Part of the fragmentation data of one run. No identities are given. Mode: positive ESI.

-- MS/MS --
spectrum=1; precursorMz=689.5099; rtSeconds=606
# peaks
106.949 [4]
189.055 [4]
200.951 [5]
224.145 [5]
226.953 [14]
260.869 [4]
277.145 [4]
280.271 [4]
281.141 [4]
290.125 [5]
294.931 [4]
311.196 [5]
336.931 [5]
347.174 [4]
349.730 [5]
384.391 [4]
397.252 [4]
404.912 [5]
430.913 [10]
437.146 [4]
482.273 [6]
529.506 [4]
550.398 [5]
553.835 [4]
556.776 [6]
556.862 [7]
568.037 [5]
574.725 [4]
596.026 [6]
646.801 [5]
670.226 [5]
670.515 [6]
686.590 [5]
687.474 [9]
687.613 [4]
689.514 [100]

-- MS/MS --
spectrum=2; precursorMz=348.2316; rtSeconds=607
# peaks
97.010 [13]
107.085 [5]
132.044 [5]
135.087 [4]
138.050 [5]
143.848 [4]
152.051 [5]
153.061 [5]
165.066 [6]
178.072 [5]
206.121 [5]
208.077 [4]
209.082 [5]
215.877 [4]
223.223 [5]
239.081 [5]
250.224 [4]
287.258 [4]
296.231 [4]
302.211 [4]
331.232 [5]
348.235 [100]

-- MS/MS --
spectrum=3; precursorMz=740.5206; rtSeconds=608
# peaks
90.976 [4]
158.964 [4]
184.040 [4]
195.002 [5]
226.951 [11]
249.117 [4]
257.174 [6]
275.260 [4]
299.067 [4]
301.167 [5]
313.270 [5]
324.292 [4]
329.253 [4]
332.827 [4]
349.809 [4]
373.298 [5]
391.171 [4]
403.088 [4]
413.260 [4]
472.896 [4]
528.312 [4]
547.489 [5]
563.956 [5]
564.495 [47]
565.491 [14]
606.491 [4]
606.577 [4]
609.374 [4]
639.861 [4]
695.768 [4]
698.321 [6]
707.491 [7]
708.582 [4]
737.507 [4]
738.414 [5]
740.529 [100]

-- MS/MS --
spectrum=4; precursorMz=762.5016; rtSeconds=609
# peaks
113.056 [5]
127.041 [5]
158.962 [10]
184.073 [13]
198.979 [5]
204.004 [5]
221.005 [6]
226.948 [12]
238.900 [6]
251.192 [7]
284.814 [5]
296.211 [5]
303.284 [5]
313.271 [5]
316.300 [5]
328.236 [6]
380.216 [5]
405.926 [5]
413.374 [5]
432.357 [5]
445.793 [5]
471.370 [5]
482.365 [6]
490.886 [5]
507.228 [5]
530.404 [6]
564.485 [5]
624.942 [5]
668.455 [9]
726.644 [10]
742.523 [5]
742.648 [5]
744.499 [6]
745.495 [7]
759.627 [7]
762.512 [100]

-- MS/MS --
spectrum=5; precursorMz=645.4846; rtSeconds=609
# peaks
118.064 [6]
158.962 [6]
196.078 [6]
220.943 [6]
226.945 [13]
242.928 [6]
277.181 [7]
302.297 [6]
304.888 [8]
324.120 [6]
357.196 [5]
371.155 [7]
380.251 [6]
440.853 [5]
442.882 [14]
444.328 [6]
444.873 [6]
482.548 [8]
494.557 [6]
572.423 [7]
582.884 [7]
613.542 [6]
614.874 [7]
618.957 [10]
630.447 [6]
630.497 [6]
642.479 [6]
642.557 [5]
642.920 [6]
642.956 [9]
643.400 [7]
643.478 [5]
645.486 [100]

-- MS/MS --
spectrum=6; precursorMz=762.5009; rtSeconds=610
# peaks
136.125 [15]
160.996 [14]
175.028 [10]
225.166 [11]
226.949 [23]
239.167 [10]
258.236 [8]
260.233 [10]
287.012 [8]
309.013 [9]
328.233 [10]
362.253 [11]
362.929 [9]
388.860 [9]
429.255 [8]
440.907 [10]
489.798 [8]
497.316 [15]
497.354 [9]
511.279 [8]
522.305 [12]
574.490 [12]
575.494 [9]
586.476 [16]
587.493 [9]
599.578 [10]
602.525 [8]
680.404 [11]
703.478 [15]
758.630 [11]
759.649 [12]
760.538 [9]
760.609 [10]
760.665 [16]
760.861 [9]
762.510 [100]

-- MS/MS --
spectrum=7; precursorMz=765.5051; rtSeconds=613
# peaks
58.896 [5]
158.964 [9]
195.001 [5]
226.952 [16]
276.254 [6]
312.011 [5]
313.278 [5]
321.203 [6]
332.004 [5]
347.223 [6]
362.924 [20]
363.933 [5]
368.239 [5]
421.224 [5]
430.914 [16]
434.894 [5]
448.242 [6]
497.308 [11]
498.902 [12]
509.265 [20]
511.292 [8]
566.886 [7]
594.327 [5]
614.514 [5]
634.877 [5]
680.321 [5]
689.613 [5]
702.849 [6]
713.241 [5]
739.939 [6]
744.495 [5]
747.423 [5]
762.498 [15]
762.850 [8]
763.526 [14]
765.511 [100]

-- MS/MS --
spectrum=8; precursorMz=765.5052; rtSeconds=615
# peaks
90.980 [3]
125.063 [3]
149.096 [2]
158.963 [3]
184.176 [3]
187.126 [3]
198.972 [4]
226.952 [17]
227.957 [3]
243.084 [3]
256.016 [3]
288.932 [3]
291.192 [2]
313.266 [4]
326.246 [2]
346.267 [3]
362.927 [5]
378.913 [3]
420.179 [2]
430.912 [3]
461.301 [2]
497.308 [7]
498.307 [4]
498.894 [5]
509.273 [7]
510.283 [5]
566.897 [4]
568.768 [2]
585.443 [4]
698.771 [3]
750.623 [2]
761.406 [2]
762.508 [5]
762.654 [3]
763.522 [9]
765.512 [100]

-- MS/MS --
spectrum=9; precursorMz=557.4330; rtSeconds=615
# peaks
158.959 [8]
161.003 [8]
200.951 [10]
220.930 [7]
233.027 [8]
235.128 [8]
288.916 [7]
313.123 [7]
327.195 [8]
355.178 [7]
434.019 [9]
465.327 [8]
488.328 [10]
489.282 [9]
491.385 [8]
524.354 [10]
553.892 [7]
554.358 [8]
554.867 [8]
555.367 [5]
555.418 [7]
555.837 [7]
555.913 [9]
557.437 [100]

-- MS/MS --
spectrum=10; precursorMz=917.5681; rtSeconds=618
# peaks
158.965 [13]
190.023 [11]
226.951 [25]
296.835 [14]
329.239 [15]
416.296 [11]
428.938 [13]
434.126 [13]
493.266 [14]
503.251 [23]
545.196 [13]
550.315 [12]
551.266 [100]
552.271 [74]
553.273 [23]
564.230 [12]
565.950 [17]
579.264 [11]
580.266 [14]
587.226 [12]
638.259 [12]
639.207 [12]
639.272 [47]
640.282 [30]
678.967 [19]
783.496 [12]
789.987 [13]
790.979 [15]
812.476 [12]
830.579 [13]
853.478 [14]
858.555 [12]
875.031 [12]
885.523 [14]
890.547 [12]
917.572 [95]

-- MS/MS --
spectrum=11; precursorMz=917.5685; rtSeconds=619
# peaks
115.905 [9]
226.951 [22]
326.234 [10]
351.139 [9]
375.998 [9]
388.291 [10]
446.895 [10]
462.888 [9]
494.247 [9]
505.929 [10]
522.577 [9]
547.279 [10]
548.253 [14]
551.264 [100]
552.268 [49]
553.274 [32]
554.848 [9]
579.264 [12]
606.248 [10]
608.269 [11]
638.261 [11]
639.282 [29]
640.450 [11]
660.759 [11]
677.964 [15]
784.767 [10]
789.998 [28]
791.008 [15]
819.525 [12]
831.572 [12]
848.160 [9]
852.461 [11]
853.605 [9]
886.465 [11]
914.822 [11]
917.579 [63]

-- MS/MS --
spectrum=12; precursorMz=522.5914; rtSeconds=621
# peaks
131.076 [2]
140.991 [2]
142.935 [4]
154.047 [2]
188.047 [2]
211.201 [2]
226.952 [5]
227.960 [2]
252.885 [2]
257.224 [2]
267.191 [2]
271.279 [2]
293.211 [2]
320.862 [6]
365.073 [2]
385.184 [2]
388.848 [2]
391.242 [2]
391.899 [2]
420.314 [2]
421.244 [2]
424.510 [2]
430.919 [2]
455.361 [2]
456.845 [2]
464.521 [3]
489.353 [2]
490.802 [3]
499.900 [2]
516.436 [2]
518.414 [2]
519.366 [4]
519.833 [2]
520.124 [2]
520.474 [4]
522.595 [100]

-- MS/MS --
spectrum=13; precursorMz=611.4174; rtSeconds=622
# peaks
162.142 [2]
171.114 [2]
175.139 [2]
176.093 [2]
200.953 [2]
208.943 [2]
216.826 [2]
226.948 [4]
231.172 [2]
244.083 [2]
311.224 [2]
340.907 [2]
343.233 [2]
357.338 [2]
362.961 [2]
381.303 [2]
439.312 [2]
499.753 [2]
516.811 [2]
520.564 [2]
520.596 [2]
521.786 [2]
544.425 [2]
576.881 [2]
590.394 [2]
596.308 [2]
600.936 [2]
608.735 [2]
609.399 [3]
609.452 [3]
609.527 [3]
611.422 [100]

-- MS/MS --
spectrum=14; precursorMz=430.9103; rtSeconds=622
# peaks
83.098 [8]
107.083 [9]
149.020 [8]
150.025 [8]
158.964 [40]
184.885 [7]
200.221 [7]
203.078 [8]
226.952 [100]
227.956 [10]
243.949 [7]
252.875 [6]
279.186 [8]
293.961 [9]
294.931 [7]
295.232 [9]
312.293 [6]
320.861 [5]
362.928 [7]
388.362 [7]
388.742 [10]
391.856 [9]
400.814 [9]
428.291 [13]
428.340 [11]
429.226 [8]
429.309 [11]

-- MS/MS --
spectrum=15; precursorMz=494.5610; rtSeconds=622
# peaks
158.966 [7]
163.984 [8]
203.902 [8]
220.939 [8]
222.053 [9]
226.950 [29]
242.295 [9]
258.188 [11]
288.919 [16]
306.290 [7]
321.871 [10]
362.925 [7]
362.961 [9]
379.925 [7]
380.818 [10]
430.340 [7]
431.001 [8]
447.797 [8]
451.361 [7]
453.156 [9]
460.792 [8]
461.331 [7]
489.811 [10]
491.305 [8]
492.411 [5]
492.443 [11]
492.545 [9]
494.564 [100]

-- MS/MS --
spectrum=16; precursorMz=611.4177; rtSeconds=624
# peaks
181.088 [3]
185.138 [3]
226.950 [4]
246.036 [2]
277.174 [2]
336.922 [2]
362.923 [2]
375.350 [2]
454.360 [2]
472.221 [2]
472.905 [3]
524.816 [2]
531.119 [2]
532.818 [2]
544.304 [2]
544.411 [2]
576.895 [2]
577.391 [2]
586.994 [2]
599.758 [2]
600.420 [2]
601.426 [2]
601.470 [3]
603.532 [3]
608.532 [2]
608.757 [4]
608.934 [3]
609.087 [4]
609.294 [4]
609.443 [2]
609.732 [2]
611.422 [100]

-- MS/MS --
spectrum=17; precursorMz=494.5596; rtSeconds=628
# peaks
84.108 [7]
158.957 [6]
162.910 [7]
195.098 [6]
213.891 [6]
220.921 [7]
226.950 [35]
242.204 [8]
244.213 [10]
270.240 [17]
270.313 [12]
271.243 [8]
279.898 [8]
287.791 [7]
289.793 [7]
301.813 [6]
306.900 [6]
318.790 [6]
322.174 [6]
326.324 [10]
357.143 [6]
362.917 [13]
363.011 [8]
363.792 [6]
375.342 [9]
425.141 [6]
441.467 [6]
453.363 [6]
455.344 [7]
471.792 [8]
473.806 [8]
479.532 [6]
491.380 [6]
492.398 [51]
492.561 [12]
494.561 [100]

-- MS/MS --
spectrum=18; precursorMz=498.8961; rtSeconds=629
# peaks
125.926 [4]
158.964 [18]
176.971 [4]
184.889 [8]
201.228 [4]
207.816 [4]
226.952 [100]
227.951 [4]
269.959 [4]
284.173 [4]
294.940 [14]
320.276 [3]
320.864 [5]
339.882 [4]
357.159 [5]
362.926 [13]
363.921 [4]
382.824 [4]
430.917 [10]
431.932 [3]
440.301 [4]
442.672 [3]
446.377 [3]
455.382 [5]
464.293 [4]
468.307 [4]
478.970 [4]
495.574 [16]
495.845 [6]
496.327 [4]
496.368 [5]
496.571 [7]
496.825 [4]
496.980 [3]
497.303 [4]
498.894 [3]

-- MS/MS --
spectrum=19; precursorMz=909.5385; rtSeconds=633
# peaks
158.965 [17]
174.055 [9]
226.952 [100]
268.957 [10]
294.937 [9]
303.378 [9]
314.907 [8]
362.929 [23]
438.145 [9]
441.192 [9]
446.903 [11]
498.902 [15]
530.368 [9]
537.225 [12]
555.240 [18]
566.886 [17]
581.208 [10]
608.696 [11]
613.235 [11]
614.251 [13]
615.219 [9]
631.253 [21]
632.255 [10]
633.245 [10]
634.875 [19]
635.886 [14]
702.854 [15]
705.878 [11]
713.672 [11]
756.904 [9]
770.862 [21]
771.859 [11]
804.825 [10]
906.567 [9]
907.637 [9]
909.550 [27]

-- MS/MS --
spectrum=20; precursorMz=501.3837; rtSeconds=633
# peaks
60.047 [8]
157.083 [9]
158.963 [19]
162.913 [7]
184.891 [28]
214.106 [7]
226.952 [100]
227.951 [7]
230.210 [7]
252.883 [8]
261.152 [8]
283.201 [10]
294.949 [7]
300.228 [6]
318.854 [9]
320.866 [9]
362.928 [11]
364.940 [7]
364.978 [8]
366.077 [7]
388.850 [5]
389.858 [6]
400.396 [7]
430.909 [7]
431.340 [6]
437.242 [4]
447.261 [8]
456.819 [8]
459.179 [7]
466.320 [7]
498.518 [7]
499.366 [11]
499.504 [6]
501.386 [21]

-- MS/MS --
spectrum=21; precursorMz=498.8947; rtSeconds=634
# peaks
68.021 [8]
123.077 [6]
158.961 [9]
159.967 [9]
163.032 [8]
184.888 [16]
207.128 [8]
226.793 [6]
226.951 [100]
227.954 [6]
228.961 [8]
294.941 [7]
296.937 [6]
320.863 [10]
362.930 [20]
366.443 [6]
388.865 [5]
395.220 [8]
426.341 [6]
426.386 [6]
430.910 [10]
431.919 [8]
466.818 [7]
495.572 [20]
495.832 [6]
496.233 [6]
496.360 [7]
496.575 [13]
496.809 [9]
496.857 [8]
497.324 [10]
497.391 [5]

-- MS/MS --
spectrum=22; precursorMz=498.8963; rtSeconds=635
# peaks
130.905 [3]
158.964 [14]
174.999 [4]
177.120 [3]
184.886 [4]
226.952 [100]
227.950 [7]
228.954 [6]
246.224 [4]
252.866 [4]
294.944 [7]
319.323 [3]
320.864 [8]
341.197 [4]
362.926 [27]
363.921 [4]
388.850 [7]
412.403 [4]
430.679 [4]
430.911 [13]
431.911 [3]
441.307 [4]
442.740 [4]
454.933 [5]
455.782 [4]
456.834 [5]
459.004 [4]
467.305 [5]
479.811 [4]
495.348 [4]
495.570 [8]
495.837 [4]
496.332 [12]
496.564 [10]
496.825 [4]
496.861 [4]

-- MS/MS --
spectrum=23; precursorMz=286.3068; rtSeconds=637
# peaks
107.967 [14]
146.112 [13]
174.121 [18]
193.146 [15]
212.104 [16]
212.882 [16]
217.123 [15]
217.891 [14]
218.920 [14]
228.075 [15]
234.908 [14]
241.163 [16]
246.874 [14]
262.894 [17]
283.245 [16]
284.296 [100]

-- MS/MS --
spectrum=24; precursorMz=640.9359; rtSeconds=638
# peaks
52.058 [51]
135.052 [60]
158.964 [58]
177.067 [64]
188.102 [54]
216.928 [56]
217.119 [47]
226.951 [55]
252.873 [60]
308.292 [53]
369.887 [45]
371.155 [54]
379.921 [53]
430.923 [62]
457.138 [49]
486.943 [49]
495.358 [63]
507.136 [100]
543.501 [54]
556.339 [59]
570.328 [69]
593.590 [50]
602.418 [53]
606.898 [51]
610.470 [63]
611.424 [76]
629.466 [73]
629.962 [53]
636.437 [56]
637.969 [47]
638.496 [51]
638.597 [55]
638.975 [59]
639.307 [58]

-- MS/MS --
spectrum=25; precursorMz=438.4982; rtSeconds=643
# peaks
107.969 [1]
133.087 [1]
184.889 [3]
212.804 [1]
214.252 [2]
216.922 [2]
242.285 [1]
251.741 [1]
253.883 [1]
284.230 [1]
284.294 [2]
322.880 [2]
324.906 [2]
325.376 [1]
329.116 [1]
334.853 [2]
350.822 [1]
351.411 [1]
371.167 [5]
372.169 [1]
373.155 [2]
374.117 [2]
378.205 [1]
398.423 [1]
404.744 [2]
407.431 [2]
418.199 [1]
435.341 [1]
436.202 [1]
436.357 [1]
436.406 [1]
436.497 [1]
438.502 [100]

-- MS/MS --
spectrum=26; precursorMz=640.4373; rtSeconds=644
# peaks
158.965 [2]
173.153 [2]
185.141 [2]
196.996 [3]
226.951 [6]
255.230 [2]
272.198 [2]
284.277 [2]
291.167 [2]
294.935 [2]
301.205 [2]
302.218 [2]
330.739 [2]
394.216 [2]
430.916 [2]
438.408 [2]
447.299 [2]
469.807 [2]
492.925 [2]
507.131 [4]
560.987 [2]
568.896 [2]
571.453 [2]
605.700 [2]
611.434 [3]
611.951 [2]
620.527 [2]
621.728 [2]
625.457 [2]
629.454 [3]
637.964 [3]
638.408 [2]
638.469 [4]
640.445 [100]

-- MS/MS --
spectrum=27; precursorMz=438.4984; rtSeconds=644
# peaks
128.957 [3]
132.993 [3]
175.898 [3]
186.215 [3]
186.892 [3]
214.254 [7]
220.274 [3]
244.080 [3]
301.209 [3]
302.156 [3]
304.992 [3]
320.868 [3]
325.268 [3]
371.155 [6]
372.168 [3]
380.247 [3]
380.387 [2]
436.331 [3]
438.501 [100]

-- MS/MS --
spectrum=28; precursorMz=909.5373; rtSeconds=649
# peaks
91.037 [12]
97.024 [8]
158.965 [11]
226.951 [100]
227.951 [11]
281.045 [9]
293.223 [10]
294.937 [19]
303.108 [9]
362.921 [8]
370.125 [10]
430.924 [15]
438.196 [8]
498.904 [12]
533.246 [10]
537.226 [10]
555.236 [20]
566.888 [15]
581.219 [17]
582.239 [12]
587.280 [10]
613.247 [14]
629.234 [9]
631.254 [23]
632.253 [36]
633.258 [15]
634.873 [30]
652.809 [10]
702.868 [9]
770.853 [14]
771.715 [12]
776.244 [9]
838.878 [11]
842.421 [11]
872.584 [8]
909.548 [50]

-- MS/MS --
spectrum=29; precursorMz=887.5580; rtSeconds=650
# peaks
153.845 [10]
158.965 [11]
164.170 [7]
226.953 [28]
258.764 [7]
430.910 [11]
456.840 [9]
518.228 [7]
531.236 [20]
537.232 [12]
540.883 [7]
548.238 [12]
549.249 [26]
550.248 [14]
551.250 [10]
558.226 [8]
559.227 [12]
566.893 [7]
575.417 [7]
577.240 [7]
591.255 [65]
592.258 [33]
593.263 [11]
594.283 [8]
607.255 [11]
608.263 [39]
609.270 [100]
610.274 [45]
611.270 [10]
651.878 [9]
734.848 [7]
753.791 [8]
864.601 [7]
882.245 [9]
884.644 [7]
887.565 [89]

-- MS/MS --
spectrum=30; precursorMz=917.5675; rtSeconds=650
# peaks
158.964 [16]
188.025 [7]
216.930 [7]
226.954 [23]
301.170 [9]
353.054 [8]
362.915 [10]
430.911 [14]
479.245 [8]
536.504 [11]
539.273 [9]
548.225 [10]
551.262 [84]
552.268 [60]
553.268 [18]
554.281 [13]
554.951 [7]
555.276 [9]
579.246 [12]
581.269 [10]
607.258 [26]
638.276 [17]
639.279 [15]
648.326 [8]
677.974 [23]
693.119 [8]
786.753 [9]
789.982 [13]
794.980 [7]
830.562 [14]
831.567 [17]
844.784 [7]
857.549 [8]
885.544 [8]
913.642 [11]
917.579 [100]

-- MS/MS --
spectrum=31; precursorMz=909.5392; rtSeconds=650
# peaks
158.967 [17]
226.952 [100]
249.165 [10]
261.914 [9]
315.225 [8]
362.931 [19]
401.950 [8]
430.917 [23]
461.395 [10]
472.914 [8]
494.561 [14]
495.575 [9]
498.893 [13]
537.223 [17]
538.237 [11]
541.545 [10]
556.241 [12]
566.897 [13]
571.248 [9]
581.216 [19]
582.216 [13]
614.272 [9]
615.259 [10]
631.251 [64]
632.256 [29]
633.266 [11]
634.871 [16]
641.826 [9]
702.867 [29]
703.871 [10]
770.849 [21]
798.727 [14]
838.850 [17]
843.709 [9]
906.816 [14]
909.548 [43]

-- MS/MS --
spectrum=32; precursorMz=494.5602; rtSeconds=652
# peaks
158.966 [7]
184.895 [3]
203.905 [4]
210.219 [3]
220.061 [3]
226.951 [24]
272.316 [3]
282.317 [3]
285.893 [3]
287.869 [4]
321.674 [4]
328.755 [3]
357.144 [3]
362.230 [4]
362.921 [3]
420.979 [3]
425.138 [3]
430.916 [2]
432.233 [3]
436.497 [3]
454.785 [3]
455.313 [2]
491.283 [4]
492.364 [5]
492.417 [3]
492.466 [3]
492.551 [4]
494.563 [100]

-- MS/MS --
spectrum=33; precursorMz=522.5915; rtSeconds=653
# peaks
111.118 [3]
130.903 [3]
142.937 [3]
184.889 [6]
216.927 [2]
220.901 [3]
252.880 [3]
270.317 [6]
320.863 [5]
352.894 [3]
355.377 [3]
357.161 [2]
360.868 [2]
386.865 [3]
388.852 [12]
424.884 [3]
430.935 [2]
444.735 [3]
450.715 [3]
457.322 [2]
457.845 [4]
464.519 [5]
490.313 [3]
492.329 [2]
493.558 [3]
499.967 [3]
504.410 [3]
517.273 [3]
519.339 [2]
519.471 [3]
519.906 [3]
520.346 [3]
520.495 [6]
520.578 [3]
520.726 [2]
522.596 [100]

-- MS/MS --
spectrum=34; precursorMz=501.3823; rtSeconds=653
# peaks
158.963 [35]
184.888 [19]
217.116 [10]
226.951 [100]
227.959 [12]
252.873 [11]
262.263 [7]
264.210 [8]
294.939 [9]
320.858 [8]
321.864 [6]
322.864 [7]
328.189 [8]
358.969 [8]
362.929 [21]
363.918 [7]
364.848 [9]
387.316 [8]
388.843 [7]
389.856 [7]
416.313 [7]
419.339 [10]
427.312 [15]
428.317 [7]
430.909 [9]
441.025 [9]
485.324 [8]
499.278 [14]
499.358 [7]
501.389 [34]

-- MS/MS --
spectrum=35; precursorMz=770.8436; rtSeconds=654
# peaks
132.040 [9]
158.966 [13]
195.003 [27]
226.951 [100]
227.959 [7]
231.011 [7]
240.187 [7]
261.145 [8]
263.123 [8]
313.278 [13]
362.925 [46]
363.935 [10]
409.217 [9]
412.254 [8]
415.655 [9]
430.832 [7]
430.914 [97]
431.917 [11]
471.707 [9]
498.895 [64]
566.884 [37]
567.904 [10]
568.901 [8]
634.873 [23]
644.476 [9]
660.811 [8]
668.569 [7]
694.813 [7]
700.600 [7]
702.861 [26]
705.915 [8]
766.556 [8]
767.479 [10]
768.470 [9]
768.526 [14]
770.846 [10]

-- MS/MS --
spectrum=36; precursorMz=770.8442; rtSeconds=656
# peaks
123.119 [8]
133.087 [7]
143.059 [8]
158.963 [19]
195.004 [16]
226.950 [100]
227.960 [7]
247.243 [7]
263.125 [7]
288.274 [7]
294.944 [8]
329.156 [7]
362.930 [44]
371.179 [8]
384.789 [8]
428.275 [8]
430.913 [51]
431.922 [8]
465.091 [7]
498.902 [42]
499.031 [8]
499.903 [13]
556.852 [8]
566.889 [40]
589.408 [8]
601.198 [7]
612.655 [8]
634.873 [22]
637.890 [7]
686.445 [7]
703.269 [8]
704.441 [7]
767.490 [12]
767.515 [13]
768.485 [7]
768.692 [11]

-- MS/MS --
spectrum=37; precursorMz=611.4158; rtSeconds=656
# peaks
158.964 [37]
200.946 [19]
226.957 [17]
259.905 [16]
268.843 [19]
281.052 [20]
283.265 [30]
294.935 [19]
297.830 [17]
300.304 [21]
306.893 [15]
311.312 [16]
336.917 [17]
362.928 [18]
370.408 [15]
388.841 [17]
398.241 [16]
400.826 [15]
406.841 [16]
430.902 [19]
472.897 [21]
473.914 [17]
474.387 [16]
495.540 [16]
506.548 [16]
510.551 [18]
511.887 [21]
518.287 [17]
524.816 [15]
540.897 [17]
542.926 [17]
546.023 [17]
566.901 [15]
577.334 [23]
609.065 [17]
611.420 [100]

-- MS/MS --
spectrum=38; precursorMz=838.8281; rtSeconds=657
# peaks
118.972 [8]
158.963 [17]
209.251 [11]
226.784 [9]
226.951 [100]
227.945 [8]
228.956 [15]
233.106 [9]
237.052 [10]
278.040 [9]
291.188 [8]
294.006 [8]
294.934 [16]
301.188 [8]
328.157 [9]
362.925 [17]
388.849 [9]
402.226 [9]
425.212 [9]
430.908 [22]
431.919 [8]
434.172 [9]
446.891 [9]
498.901 [9]
531.267 [9]
547.448 [8]
565.645 [9]
566.886 [50]
568.896 [8]
594.876 [11]
634.822 [8]
634.872 [24]
634.923 [10]
635.874 [8]
702.866 [36]
769.489 [12]

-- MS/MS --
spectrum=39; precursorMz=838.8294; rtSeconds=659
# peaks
91.012 [7]
158.963 [32]
190.891 [7]
191.171 [9]
216.990 [7]
218.923 [7]
226.950 [100]
228.959 [8]
265.963 [10]
291.177 [6]
294.936 [11]
362.927 [15]
366.897 [7]
383.097 [7]
399.043 [7]
420.277 [7]
430.916 [29]
482.230 [8]
498.900 [19]
534.326 [7]
566.891 [20]
568.934 [9]
585.456 [7]
586.441 [7]
634.872 [14]
635.876 [7]
671.444 [7]
702.860 [18]
704.409 [8]
715.747 [7]
770.654 [7]
771.909 [7]
773.746 [7]
793.730 [7]
796.431 [7]
813.765 [8]

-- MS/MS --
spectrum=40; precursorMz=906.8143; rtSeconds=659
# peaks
158.964 [10]
226.952 [100]
294.935 [18]
324.121 [10]
362.927 [34]
430.902 [21]
431.903 [8]
437.177 [9]
494.597 [9]
498.898 [13]
511.248 [14]
522.355 [8]
537.228 [28]
538.225 [15]
543.251 [8]
555.239 [10]
556.239 [13]
558.247 [9]
566.902 [8]
581.210 [33]
587.264 [19]
599.235 [9]
600.266 [8]
608.279 [8]
613.241 [15]
631.255 [62]
632.256 [18]
634.873 [19]
691.544 [9]
702.863 [18]
722.729 [8]
768.567 [8]
770.850 [45]
838.838 [8]
840.859 [8]
904.564 [8]

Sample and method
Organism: Cyanobacteria
Mass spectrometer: maXis
Preparation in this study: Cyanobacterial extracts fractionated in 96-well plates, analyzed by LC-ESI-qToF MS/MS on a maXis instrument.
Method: LC-ESI-qToF MS/MS, maXis
Dataset: Cyanobacteria
